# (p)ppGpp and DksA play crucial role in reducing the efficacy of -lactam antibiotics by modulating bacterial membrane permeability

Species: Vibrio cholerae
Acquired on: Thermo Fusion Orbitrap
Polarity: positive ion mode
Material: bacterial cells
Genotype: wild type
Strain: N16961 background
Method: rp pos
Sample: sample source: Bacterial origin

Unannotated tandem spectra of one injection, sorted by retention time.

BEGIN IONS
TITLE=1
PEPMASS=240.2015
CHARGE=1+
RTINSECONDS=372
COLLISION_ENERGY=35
173.5352 100
240.2034 66
80.1992 57
139.8854 53
54.2594 51
81.1378 50
54.0871 46
56.1333 46
82.5388 46
173.0213 44
END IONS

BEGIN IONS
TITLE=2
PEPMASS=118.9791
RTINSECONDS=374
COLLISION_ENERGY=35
91.0547 100
86.9931 65
68.9825 49
72.0811 39
98.9367 35
END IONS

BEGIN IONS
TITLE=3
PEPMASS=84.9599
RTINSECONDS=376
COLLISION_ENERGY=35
54.8499 100
72.9523 100
78.9839 92
76.4020 88
62.1244 85
END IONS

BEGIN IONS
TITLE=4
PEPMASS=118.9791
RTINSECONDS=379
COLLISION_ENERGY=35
91.0545 100
72.0812 84
72.0447 80
63.0079 49
90.0773 44
110.8486 44
68.9824 43
71.0961 43
END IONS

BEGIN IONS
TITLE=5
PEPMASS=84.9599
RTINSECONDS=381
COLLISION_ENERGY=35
59.6189 100
55.0641 100
58.1804 95
57.9352 94
54.9801 90
62.3111 88
75.3534 86
61.5537 85
END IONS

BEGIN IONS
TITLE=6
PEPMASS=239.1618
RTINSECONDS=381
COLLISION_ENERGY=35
239.1632 100
89.0601 23
57.0701 17
133.8710 16
142.0312 14
END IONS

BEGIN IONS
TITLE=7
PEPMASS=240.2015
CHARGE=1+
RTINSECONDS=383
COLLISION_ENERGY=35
240.2018 100
97.0762 54
72.8952 52
102.9962 46
51.0798 44
END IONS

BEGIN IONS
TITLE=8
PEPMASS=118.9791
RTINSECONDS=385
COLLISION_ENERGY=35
91.0547 100
72.0448 82
72.0811 54
63.0080 46
86.9931 45
105.0036 44
END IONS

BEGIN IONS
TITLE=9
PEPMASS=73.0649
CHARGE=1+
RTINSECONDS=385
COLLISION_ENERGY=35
55.0546 100
73.0651 66
END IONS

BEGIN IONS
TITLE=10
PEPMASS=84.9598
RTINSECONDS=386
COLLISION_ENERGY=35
56.9652 100
56.7899 64
80.6969 64
53.4244 59
51.2931 58
78.9538 57
79.4464 57
END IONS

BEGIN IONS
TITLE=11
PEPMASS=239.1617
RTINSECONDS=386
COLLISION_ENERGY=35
239.1631 100
137.1360 21
233.7534 19
73.0472 19
95.0859 19
154.1799 18
64.8942 18
208.1378 18
161.8387 16
75.0095 16
END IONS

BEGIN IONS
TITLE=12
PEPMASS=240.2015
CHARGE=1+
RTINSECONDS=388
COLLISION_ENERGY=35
240.2035 100
68.9899 75
53.0315 68
131.8426 62
END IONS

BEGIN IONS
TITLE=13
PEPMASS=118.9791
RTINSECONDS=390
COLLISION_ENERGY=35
72.0448 100
91.0545 74
72.0811 69
63.0080 65
91.8800 50
86.8963 49
END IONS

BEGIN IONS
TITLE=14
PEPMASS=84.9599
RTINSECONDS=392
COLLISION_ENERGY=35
56.9652 100
55.3902 83
56.5620 79
67.3307 78
50.5438 70
70.0854 67
74.1868 65
61.2258 64
82.8096 64
END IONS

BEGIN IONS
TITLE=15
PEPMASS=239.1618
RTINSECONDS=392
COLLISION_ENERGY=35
239.1628 100
73.0471 23
95.0861 20
89.0603 20
70.9840 19
67.0546 18
156.1114 18
165.0596 17
59.9941 15
END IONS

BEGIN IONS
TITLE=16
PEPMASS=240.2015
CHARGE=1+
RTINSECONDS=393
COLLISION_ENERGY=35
240.2023 100
222.1942 79
76.9787 54
62.9199 52
END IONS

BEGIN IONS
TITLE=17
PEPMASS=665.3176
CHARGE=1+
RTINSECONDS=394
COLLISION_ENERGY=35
86.0968 100
665.3197 55
231.0985 46
498.2591 44
451.1896 39
445.2328 38
185.0939 37
270.0078 37
516.2687 37
150.0591 35
END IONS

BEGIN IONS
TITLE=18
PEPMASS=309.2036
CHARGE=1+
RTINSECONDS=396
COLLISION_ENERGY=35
309.2043 100
128.1531 13
193.0479 13
57.9021 12
217.2777 12
END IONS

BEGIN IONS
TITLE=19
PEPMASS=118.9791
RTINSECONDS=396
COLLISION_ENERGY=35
72.0448 100
91.0547 63
72.0812 51
70.0697 42
59.0496 39
86.9932 37
81.0603 33
79.9337 33
99.0625 31
END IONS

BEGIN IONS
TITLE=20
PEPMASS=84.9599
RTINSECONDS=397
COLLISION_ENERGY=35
60.3344 100
56.9772 98
67.9829 96
50.5511 94
52.5839 87
END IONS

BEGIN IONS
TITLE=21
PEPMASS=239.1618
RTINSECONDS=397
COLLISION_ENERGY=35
239.1631 100
95.0861 19
107.9752 15
64.0044 14
END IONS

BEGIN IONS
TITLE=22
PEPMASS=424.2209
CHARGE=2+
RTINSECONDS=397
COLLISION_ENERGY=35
72.0812 100
619.3266 52
201.1244 51
173.5486 45
229.1192 37
246.1564 29
488.2856 27
278.8255 22
330.2011 21
538.4696 20
END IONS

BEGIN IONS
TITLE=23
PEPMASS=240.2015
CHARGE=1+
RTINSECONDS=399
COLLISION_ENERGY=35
95.0394 100
104.1321 87
147.0670 87
121.1039 78
END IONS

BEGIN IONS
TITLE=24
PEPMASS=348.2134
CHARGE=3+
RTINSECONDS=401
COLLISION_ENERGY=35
86.0969 100
351.2204 55
70.0656 51
465.2769 23
351.7216 20
408.7337 14
129.1030 13
465.7785 13
175.1198 13
375.2365 13
END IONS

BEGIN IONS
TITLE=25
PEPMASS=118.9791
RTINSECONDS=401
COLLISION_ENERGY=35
72.0811 100
72.0447 91
81.0167 71
91.0545 68
69.0701 52
91.9673 50
END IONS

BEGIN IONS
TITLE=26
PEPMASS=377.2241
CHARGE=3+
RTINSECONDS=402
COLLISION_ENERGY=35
86.0969 100
394.7366 49
70.0655 39
508.7937 24
509.2940 17
452.2507 16
173.5359 14
395.2382 14
199.1808 13
462.2704 11
END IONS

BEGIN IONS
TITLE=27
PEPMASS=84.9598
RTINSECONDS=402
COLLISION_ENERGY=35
54.6479 100
50.1647 91
51.5992 91
51.5708 91
76.4159 88
73.3794 84
67.2574 82
END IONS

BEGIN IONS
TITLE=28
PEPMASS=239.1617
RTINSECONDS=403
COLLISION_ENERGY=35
239.1629 100
143.9965 15
176.8442 13
223.2190 13
END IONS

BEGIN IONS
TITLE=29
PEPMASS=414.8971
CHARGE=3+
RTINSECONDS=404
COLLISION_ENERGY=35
116.0712 100
104.0534 98
217.1378 97
499.7819 91
86.0969 78
70.0656 67
556.3240 56
500.2831 54
172.1162 50
129.1029 43
END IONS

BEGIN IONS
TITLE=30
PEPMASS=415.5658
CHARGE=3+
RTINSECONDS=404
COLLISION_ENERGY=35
499.7817 100
217.1379 88
104.0534 83
116.0712 80
86.0969 71
70.0656 63
556.3242 61
172.1162 45
129.1029 36
500.2829 36
END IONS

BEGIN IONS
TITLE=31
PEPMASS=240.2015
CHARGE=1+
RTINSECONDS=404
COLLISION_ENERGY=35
240.2024 100
205.7789 59
186.8927 58
230.2678 58
94.9568 51
END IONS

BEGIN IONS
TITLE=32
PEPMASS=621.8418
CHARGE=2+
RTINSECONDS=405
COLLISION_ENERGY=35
621.8442 100
217.1374 35
172.1159 22
116.0711 19
129.1028 14
226.1563 11
540.3165 11
104.0532 10
86.0967 8
70.0655 8
END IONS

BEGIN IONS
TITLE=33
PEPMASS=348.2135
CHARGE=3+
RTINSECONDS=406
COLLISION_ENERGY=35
86.0970 100
173.5370 53
70.0655 41
604.3794 28
136.0625 27
157.9669 26
465.2751 25
196.0914 25
351.2210 24
88.0760 24
END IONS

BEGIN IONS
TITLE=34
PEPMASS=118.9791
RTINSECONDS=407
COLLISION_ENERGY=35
91.0546 100
69.0702 71
87.0810 63
72.0811 59
51.9448 58
73.0264 50
50.9047 49
61.0079 45
END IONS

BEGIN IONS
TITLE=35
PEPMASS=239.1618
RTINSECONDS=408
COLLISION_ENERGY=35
239.1628 100
73.0471 22
95.0861 19
83.9637 17
END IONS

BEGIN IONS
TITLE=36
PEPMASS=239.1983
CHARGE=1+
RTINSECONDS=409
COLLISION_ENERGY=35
239.1990 100
81.0703 9
98.0052 7
96.9109 7
83.0862 7
63.9282 7
145.9128 7
164.1754 6
99.9368 6
75.0555 6
END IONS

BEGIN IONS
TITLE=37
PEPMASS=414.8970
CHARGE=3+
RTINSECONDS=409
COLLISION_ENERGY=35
116.0712 100
104.0534 77
217.1377 74
556.3248 61
86.0968 56
70.0654 55
499.7823 46
500.2837 37
172.1162 36
556.8245 33
END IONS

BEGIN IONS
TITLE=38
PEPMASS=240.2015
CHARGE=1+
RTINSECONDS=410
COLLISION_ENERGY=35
173.5474 100
240.2024 90
104.8158 53
102.8276 49
59.2396 49
83.2026 45
230.8012 43
END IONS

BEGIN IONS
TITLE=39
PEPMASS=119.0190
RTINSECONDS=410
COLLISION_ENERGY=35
91.0546 100
72.0448 90
72.0812 89
73.9128 76
81.9681 75
58.0409 75
END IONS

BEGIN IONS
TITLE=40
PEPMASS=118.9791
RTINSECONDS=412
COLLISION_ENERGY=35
72.0448 100
91.0545 82
86.9931 70
112.0972 61
72.0811 59
113.0841 47
END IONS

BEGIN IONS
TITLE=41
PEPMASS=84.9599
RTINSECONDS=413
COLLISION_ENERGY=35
55.8143 100
73.2833 90
80.8917 86
END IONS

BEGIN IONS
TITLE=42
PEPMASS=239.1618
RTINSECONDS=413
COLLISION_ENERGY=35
239.1632 100
57.0702 20
95.0854 18
106.8564 17
165.9901 15
END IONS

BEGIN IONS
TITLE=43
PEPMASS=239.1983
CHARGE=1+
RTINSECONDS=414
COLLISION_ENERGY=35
239.1991 100
89.0601 8
193.2659 8
57.8759 8
73.5326 7
205.6027 7
159.4620 7
85.7042 7
134.8085 7
55.6243 6
END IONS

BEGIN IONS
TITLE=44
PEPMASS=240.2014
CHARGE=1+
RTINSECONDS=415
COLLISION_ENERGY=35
240.2028 100
233.0941 63
89.1014 62
163.1558 61
141.1759 59
215.1481 56
END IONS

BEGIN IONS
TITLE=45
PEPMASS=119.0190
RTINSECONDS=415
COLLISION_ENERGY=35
91.0548 100
105.0039 98
72.0812 94
60.9813 75
99.9149 69
END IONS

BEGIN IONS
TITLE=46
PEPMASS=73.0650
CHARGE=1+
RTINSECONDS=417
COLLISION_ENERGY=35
73.0651 100
55.0545 98
END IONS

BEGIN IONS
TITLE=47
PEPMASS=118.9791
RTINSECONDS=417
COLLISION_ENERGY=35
91.0546 100
86.9932 82
87.0810 80
72.0811 62
77.9703 47
END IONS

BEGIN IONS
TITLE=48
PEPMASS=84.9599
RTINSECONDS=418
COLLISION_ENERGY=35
60.1674 100
81.6792 85
56.8825 84
56.4441 84
61.8283 82
68.4079 78
63.6255 76
80.7014 76
74.7379 75
54.5748 74
END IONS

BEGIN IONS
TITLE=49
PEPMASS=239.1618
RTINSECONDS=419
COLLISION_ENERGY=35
239.1627 100
65.9821 19
64.9548 18
139.0850 17
58.0754 17
218.9195 16
151.8791 16
185.8033 15
END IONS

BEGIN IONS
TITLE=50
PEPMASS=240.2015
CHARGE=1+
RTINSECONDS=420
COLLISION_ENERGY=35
127.0128 100
222.0863 37
181.0598 32
240.2030 27
223.0912 22
209.0549 20
168.1124 16
76.0805 14
END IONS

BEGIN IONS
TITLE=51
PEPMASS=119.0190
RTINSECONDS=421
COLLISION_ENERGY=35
91.0548 100
69.0702 94
105.0038 87
59.0493 60
87.0811 58
65.9743 53
95.8817 51
72.0447 51
END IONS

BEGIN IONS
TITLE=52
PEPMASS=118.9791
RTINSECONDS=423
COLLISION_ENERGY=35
72.0447 100
72.0811 93
69.0703 81
91.0546 78
86.9929 69
73.9671 59
81.9054 59
114.1213 57
106.0113 55
95.9457 52
END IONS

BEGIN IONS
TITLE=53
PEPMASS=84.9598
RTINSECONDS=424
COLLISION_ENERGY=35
81.1810 100
56.0497 85
81.1658 82
65.3165 77
74.1688 77
51.8746 73
80.3916 69
53.5456 68
END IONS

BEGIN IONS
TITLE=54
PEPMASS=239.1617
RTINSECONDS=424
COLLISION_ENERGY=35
239.1624 100
73.0470 27
89.0603 17
126.0190 15
68.9909 14
79.0555 13
END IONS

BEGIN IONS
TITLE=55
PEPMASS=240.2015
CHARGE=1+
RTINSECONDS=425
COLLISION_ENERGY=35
240.2028 100
127.0130 59
62.9256 46
50.9047 44
160.0441 42
59.9548 42
61.9006 41
END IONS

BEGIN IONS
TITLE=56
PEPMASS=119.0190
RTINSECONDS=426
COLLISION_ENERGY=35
105.0040 100
72.0812 73
68.6178 66
61.5112 65
101.7626 63
END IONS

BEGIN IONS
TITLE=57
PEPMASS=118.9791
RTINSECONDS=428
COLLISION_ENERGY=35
72.0448 100
72.0810 92
91.0546 90
69.0702 60
END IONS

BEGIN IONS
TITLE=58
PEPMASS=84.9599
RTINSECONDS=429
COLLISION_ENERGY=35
56.9652 100
67.0546 71
71.9027 65
83.0743 62
END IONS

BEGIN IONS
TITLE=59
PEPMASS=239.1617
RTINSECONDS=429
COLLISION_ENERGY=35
239.1624 100
73.0471 30
57.0701 30
89.0599 28
197.1641 24
76.0035 24
95.0859 23
50.8998 21
END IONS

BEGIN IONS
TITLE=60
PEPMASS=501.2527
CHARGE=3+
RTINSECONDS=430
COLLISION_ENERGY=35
120.0813 100
86.0968 62
156.0776 58
233.1658 47
213.0880 34
129.1028 32
84.0811 32
234.1694 31
70.0655 29
678.3474 29
END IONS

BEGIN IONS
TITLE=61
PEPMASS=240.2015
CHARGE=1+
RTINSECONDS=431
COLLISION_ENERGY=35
240.2032 100
238.1199 53
202.0968 51
119.1139 44
186.9322 44
END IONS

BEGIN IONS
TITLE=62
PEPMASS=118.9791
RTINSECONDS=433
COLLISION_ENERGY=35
69.0701 100
91.0548 79
72.0447 76
63.0080 70
83.8922 62
69.0603 60
END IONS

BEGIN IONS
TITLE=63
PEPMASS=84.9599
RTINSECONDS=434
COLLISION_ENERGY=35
66.1264 100
81.9418 100
60.5748 95
63.7671 87
END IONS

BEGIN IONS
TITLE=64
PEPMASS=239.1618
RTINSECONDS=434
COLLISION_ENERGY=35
239.1629 100
81.0706 31
157.0206 23
57.0701 22
177.1374 21
133.8285 21
80.9484 21
95.0293 20
109.0339 19
END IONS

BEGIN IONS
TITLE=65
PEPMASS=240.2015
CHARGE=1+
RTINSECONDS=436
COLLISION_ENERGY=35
240.2026 100
64.8979 35
123.8597 31
56.0303 29
53.9190 29
59.9532 28
END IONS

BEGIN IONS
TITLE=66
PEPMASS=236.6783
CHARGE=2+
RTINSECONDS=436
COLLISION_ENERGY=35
86.0970 100
129.1030 74
84.0813 65
223.0645 53
73.0473 36
69.0702 29
359.2668 25
72.0811 24
91.0577 14
107.0526 13
END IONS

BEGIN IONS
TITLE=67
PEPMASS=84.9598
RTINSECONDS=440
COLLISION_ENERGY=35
61.5844 100
70.8216 88
70.2460 87
54.2936 86
50.6294 84
54.3458 79
END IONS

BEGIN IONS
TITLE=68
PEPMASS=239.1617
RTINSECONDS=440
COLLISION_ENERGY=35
239.1631 100
117.9276 15
64.0415 13
83.8898 13
182.1669 13
73.0472 13
END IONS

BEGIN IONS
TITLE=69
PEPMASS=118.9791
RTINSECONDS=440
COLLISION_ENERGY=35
72.0811 100
91.0547 83
72.0448 75
63.0080 66
70.9739 57
69.0703 52
93.1300 52
END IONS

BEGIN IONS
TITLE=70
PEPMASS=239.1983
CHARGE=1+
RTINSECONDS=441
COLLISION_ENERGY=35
239.1992 100
127.0479 6
113.9505 6
END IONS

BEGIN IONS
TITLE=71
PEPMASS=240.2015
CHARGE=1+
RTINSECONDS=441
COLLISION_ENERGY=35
240.2027 100
191.0076 38
53.8990 36
59.9906 35
163.9408 33
73.8976 32
163.9317 32
END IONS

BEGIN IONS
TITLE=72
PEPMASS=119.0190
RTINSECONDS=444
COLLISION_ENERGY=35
87.0808 100
91.0546 96
72.0812 84
72.0449 81
61.0925 66
END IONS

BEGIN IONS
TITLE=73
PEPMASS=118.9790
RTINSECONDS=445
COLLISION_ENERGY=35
91.0544 100
72.0813 91
72.0447 86
87.0809 76
105.0038 56
END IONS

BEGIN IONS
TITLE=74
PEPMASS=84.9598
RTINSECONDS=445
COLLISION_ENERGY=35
56.9652 100
51.3576 76
75.8527 65
65.0132 62
79.4437 61
END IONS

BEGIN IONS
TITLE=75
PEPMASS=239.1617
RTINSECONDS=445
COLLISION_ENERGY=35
239.1629 100
95.0859 16
119.0768 13
92.8797 12
81.8666 12
92.9750 12
67.0404 10
END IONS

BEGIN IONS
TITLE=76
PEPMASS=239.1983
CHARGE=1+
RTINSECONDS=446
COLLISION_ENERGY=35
239.1992 100
89.0601 8
85.1113 7
END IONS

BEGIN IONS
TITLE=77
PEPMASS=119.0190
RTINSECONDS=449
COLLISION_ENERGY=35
91.0547 100
72.0448 71
87.0808 65
69.0704 52
54.9005 49
52.0635 49
113.1260 45
END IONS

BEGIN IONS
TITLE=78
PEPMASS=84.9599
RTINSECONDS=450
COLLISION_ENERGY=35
56.9651 100
END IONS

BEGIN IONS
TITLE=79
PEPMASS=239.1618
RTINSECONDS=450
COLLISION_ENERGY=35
239.1633 100
89.0600 21
95.0861 18
155.0533 18
146.1489 16
98.1284 15
129.8665 14
END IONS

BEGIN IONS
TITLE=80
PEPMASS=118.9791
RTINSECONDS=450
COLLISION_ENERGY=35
72.0811 100
72.0448 82
91.0545 66
87.0809 61
69.0703 55
59.0495 48
66.9058 47
92.0509 45
91.0435 43
END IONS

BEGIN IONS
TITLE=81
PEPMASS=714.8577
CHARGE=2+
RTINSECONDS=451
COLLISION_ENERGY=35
714.8588 100
444.2942 66
72.0811 31
656.3209 25
601.7526 24
1050.5219 23
438.3169 22
1355.2828 21
349.5117 20
220.6142 20
END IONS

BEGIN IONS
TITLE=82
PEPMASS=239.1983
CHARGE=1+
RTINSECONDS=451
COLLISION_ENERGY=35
239.1992 100
197.2250 7
179.9325 6
END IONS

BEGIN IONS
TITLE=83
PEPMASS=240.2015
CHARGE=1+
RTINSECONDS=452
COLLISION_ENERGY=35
240.2029 100
199.8684 50
119.1152 48
99.9181 44
END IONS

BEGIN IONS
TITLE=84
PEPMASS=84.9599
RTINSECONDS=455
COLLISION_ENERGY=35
56.9651 100
57.9948 79
62.8895 79
71.5183 78
63.5550 68
END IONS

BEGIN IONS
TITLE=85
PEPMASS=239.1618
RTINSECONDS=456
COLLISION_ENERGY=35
239.1630 100
135.0850 19
119.0859 17
98.8552 15
51.0091 15
81.0701 15
125.1234 15
67.8834 14
END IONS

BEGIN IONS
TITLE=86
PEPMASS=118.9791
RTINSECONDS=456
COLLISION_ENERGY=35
69.0702 100
72.0447 81
91.0546 62
72.0812 56
105.0037 56
END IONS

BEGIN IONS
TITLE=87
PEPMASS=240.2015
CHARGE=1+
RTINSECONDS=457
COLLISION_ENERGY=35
240.2023 100
234.8257 54
207.1276 51
65.0482 48
51.9107 43
END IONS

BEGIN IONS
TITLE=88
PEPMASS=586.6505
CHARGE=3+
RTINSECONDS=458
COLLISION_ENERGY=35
86.0969 100
574.9815 45
772.4108 38
215.1400 37
231.0986 28
116.0711 24
574.6472 20
70.0654 16
187.1449 16
586.6521 16
END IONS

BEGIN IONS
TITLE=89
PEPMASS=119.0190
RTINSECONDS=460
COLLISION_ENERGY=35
87.0809 100
91.0546 89
69.0702 86
86.9930 71
72.0448 70
72.0811 66
51.0714 51
52.9726 48
END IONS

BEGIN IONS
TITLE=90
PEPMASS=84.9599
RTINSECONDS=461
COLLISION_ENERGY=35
56.9651 100
50.8972 94
53.3633 88
82.0180 86
81.3274 80
77.5104 79
END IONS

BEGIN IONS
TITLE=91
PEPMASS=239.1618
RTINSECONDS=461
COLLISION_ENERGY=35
239.1634 100
81.0702 18
106.1229 17
84.9396 16
END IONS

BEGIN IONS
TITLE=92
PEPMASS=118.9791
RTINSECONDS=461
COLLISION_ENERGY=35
91.0545 100
63.0080 69
72.0812 67
87.0807 59
69.0701 57
75.0404 56
72.0447 55
55.0544 52
END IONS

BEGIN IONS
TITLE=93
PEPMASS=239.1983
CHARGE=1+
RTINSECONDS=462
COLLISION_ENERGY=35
239.1992 100
95.0861 9
105.0741 8
101.8772 7
78.0933 7
92.9491 7
84.0083 6
END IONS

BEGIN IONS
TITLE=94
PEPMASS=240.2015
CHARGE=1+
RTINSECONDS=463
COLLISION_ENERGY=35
240.2025 100
84.9709 66
157.0636 66
71.9313 56
155.0077 50
83.9698 50
END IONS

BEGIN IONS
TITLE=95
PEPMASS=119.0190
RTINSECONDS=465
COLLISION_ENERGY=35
69.0702 100
72.0811 62
91.0547 44
105.0291 41
87.0808 39
78.9489 32
78.0700 32
110.8828 30
END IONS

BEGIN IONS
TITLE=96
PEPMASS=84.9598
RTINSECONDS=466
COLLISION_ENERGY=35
56.9652 100
55.1515 77
77.0113 71
51.3257 63
62.7142 62
76.7205 62
END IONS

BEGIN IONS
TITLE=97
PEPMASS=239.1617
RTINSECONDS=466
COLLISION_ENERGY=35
239.1631 100
65.9159 17
217.1610 16
116.0710 15
195.7732 15
END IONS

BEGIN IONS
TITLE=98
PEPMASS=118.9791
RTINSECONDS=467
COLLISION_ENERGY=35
87.0807 100
72.0447 99
72.0811 91
91.0545 81
END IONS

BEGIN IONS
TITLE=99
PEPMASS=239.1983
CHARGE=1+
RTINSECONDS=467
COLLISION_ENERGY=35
239.1992 100
144.0090 7
81.0702 6
61.0381 6
120.0679 6
91.0546 6
97.9903 5
END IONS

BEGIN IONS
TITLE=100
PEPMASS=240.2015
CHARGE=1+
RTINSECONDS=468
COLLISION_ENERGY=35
240.2025 100
191.1630 46
185.8134 44
78.0736 43
69.0507 43
188.0142 43
128.1167 40
148.1488 34
END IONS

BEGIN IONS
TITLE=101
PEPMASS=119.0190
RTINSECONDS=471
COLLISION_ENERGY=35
69.0702 100
87.0809 81
63.0078 55
108.0218 51
72.0450 50
51.9664 49
END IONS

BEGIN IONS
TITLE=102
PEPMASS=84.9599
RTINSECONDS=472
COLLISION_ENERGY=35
75.7805 100
END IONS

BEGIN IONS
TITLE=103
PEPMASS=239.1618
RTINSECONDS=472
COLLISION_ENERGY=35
239.1627 100
174.0213 19
100.1362 17
65.9451 15
78.9862 14
101.0276 13
END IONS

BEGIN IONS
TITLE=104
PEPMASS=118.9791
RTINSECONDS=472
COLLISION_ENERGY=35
69.0702 100
91.0547 89
87.0807 62
72.0448 58
51.0025 56
72.9374 52
51.9475 50
END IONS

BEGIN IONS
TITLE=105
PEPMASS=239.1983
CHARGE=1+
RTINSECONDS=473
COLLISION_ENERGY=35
239.1992 100
91.0577 8
204.7793 7
163.1683 7
149.0491 6
192.9949 6
END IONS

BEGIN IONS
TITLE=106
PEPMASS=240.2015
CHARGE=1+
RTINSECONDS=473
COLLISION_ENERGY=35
240.2028 100
121.8620 42
139.0131 40
123.1577 39
END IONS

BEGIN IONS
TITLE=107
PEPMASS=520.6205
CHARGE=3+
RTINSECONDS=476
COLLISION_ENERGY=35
86.0970 100
659.8680 53
659.3694 49
243.1347 35
215.1398 28
593.8470 21
520.6226 20
394.7375 18
300.0632 14
660.3708 13
END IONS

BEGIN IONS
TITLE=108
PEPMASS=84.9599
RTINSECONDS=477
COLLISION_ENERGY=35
59.1477 100
72.5229 96
59.1494 96
END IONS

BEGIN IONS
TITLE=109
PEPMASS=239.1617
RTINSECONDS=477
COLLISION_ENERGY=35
239.1635 100
73.0471 17
94.0029 16
134.1098 15
71.9065 15
108.9943 15
148.8860 14
69.9302 13
END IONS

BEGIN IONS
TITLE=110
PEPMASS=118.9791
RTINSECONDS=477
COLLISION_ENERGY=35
72.0449 100
72.0812 98
69.0702 79
56.9298 60
91.0545 56
87.9663 48
79.1009 47
END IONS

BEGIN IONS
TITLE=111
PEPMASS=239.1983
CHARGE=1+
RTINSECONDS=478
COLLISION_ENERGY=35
239.1991 100
95.0858 8
109.1019 7
190.1999 7
207.0115 6
124.1404 5
75.0503 5
222.9722 5
END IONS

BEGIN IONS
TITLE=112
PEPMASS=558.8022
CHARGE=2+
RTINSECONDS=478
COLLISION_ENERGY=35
86.0970 100
243.1351 51
215.1400 42
345.2146 29
558.8057 17
874.4730 13
573.3266 12
248.1611 11
147.1135 11
70.0656 11
END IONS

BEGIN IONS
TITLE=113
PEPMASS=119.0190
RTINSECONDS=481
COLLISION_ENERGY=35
87.0807 100
69.0704 81
72.0813 67
79.9799 44
60.9636 43
65.9253 42
END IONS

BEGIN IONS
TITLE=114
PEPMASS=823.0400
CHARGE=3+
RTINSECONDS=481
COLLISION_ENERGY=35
104.0533 100
150.0589 26
86.0968 23
1750.4684 22
802.7797 20
275.3262 20
150.0096 20
306.7464 19
681.6646 18
636.6938 18
END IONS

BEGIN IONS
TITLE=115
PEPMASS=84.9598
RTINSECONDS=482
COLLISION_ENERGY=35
57.8668 100
78.9428 92
78.7075 92
67.6606 87
56.9652 85
60.2174 85
62.0974 77
END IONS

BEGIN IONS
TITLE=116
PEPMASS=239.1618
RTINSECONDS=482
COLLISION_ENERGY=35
239.1626 100
95.0861 21
110.0602 15
131.8223 13
50.9387 12
197.7744 12
57.0219 12
68.0154 11
END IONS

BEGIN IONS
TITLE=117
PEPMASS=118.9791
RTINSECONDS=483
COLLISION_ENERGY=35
72.0448 100
72.0811 85
55.0546 74
69.0702 73
87.0808 63
90.0667 60
86.0512 58
END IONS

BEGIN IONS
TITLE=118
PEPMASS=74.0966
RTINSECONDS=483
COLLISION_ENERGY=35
74.0969 100
55.0545 14
68.5302 9
50.5036 8
54.3190 8
61.9903 7
62.6457 7
50.5279 7
END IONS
